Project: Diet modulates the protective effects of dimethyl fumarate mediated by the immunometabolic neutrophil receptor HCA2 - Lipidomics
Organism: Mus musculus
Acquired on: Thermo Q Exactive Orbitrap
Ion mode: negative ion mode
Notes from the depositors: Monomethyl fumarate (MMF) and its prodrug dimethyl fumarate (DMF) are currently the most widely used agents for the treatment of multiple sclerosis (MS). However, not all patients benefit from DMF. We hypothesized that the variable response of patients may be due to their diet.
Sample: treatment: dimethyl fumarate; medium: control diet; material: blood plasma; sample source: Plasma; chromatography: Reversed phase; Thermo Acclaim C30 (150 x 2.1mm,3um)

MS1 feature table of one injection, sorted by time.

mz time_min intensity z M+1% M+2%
1339.735 7.64 1.7e5 1 70 -
1225.743 7.64 1.6e5 - - -
904.532 7.64 1.6e5 - - -
926.491 7.64 1.3e5 - - -
1235.515 7.64 1.2e5 - - -
792.515 7.64 1.1e5 - - -
834.567 7.64 1.1e5 - - -
995.479 7.64 1.0e5 1 95 -
1667.063 7.64 9.3e4 - - -
885.523 7.64 7.8e4 - - -
1556.089 7.67 6.7e5 1 135 91
786.508 7.67 6.2e5 1 40 -
1810.065 7.67 4.4e5 1 118 -
1539.110 7.67 3.0e5 - - -
814.563 7.67 3.0e5 - - -
1878.053 7.67 2.9e5 1 91 -
2430.623 7.67 1.9e5 - - -
2752.578 7.67 1.4e5 - - -
1896.028 7.67 1.3e5 1 121 98
1964.017 7.67 9.8e4 - - -
405.189 7.67 9.4e4 - - -
1742.074 7.72 7.6e5 1 103 -
900.576 7.72 6.7e5 1 59 -
607.421 7.72 5.6e5 - - -
864.573 7.72 5.5e5 1 55 -
1122.510 7.72 5.5e5 1 60 -
1792.095 7.72 4.9e5 1 127 -
807.503 7.72 4.6e5 1 63 -
840.531 7.72 4.3e5 1 57 -
361.163 7.72 4.0e5 1 22 -
1860.081 7.72 3.3e5 - - -
2548.617 7.72 2.8e5 - - -
1190.498 7.72 2.7e5 - - -
932.563 7.72 2.7e5 - - -
2480.634 7.72 2.3e5 1 77 -
867.548 7.72 2.3e5 - - -
1928.069 7.72 2.2e5 - - -
894.587 7.72 2.1e5 - - -
1947.043 7.72 2.0e5 1 41 -
806.497 7.72 1.9e5 - - -
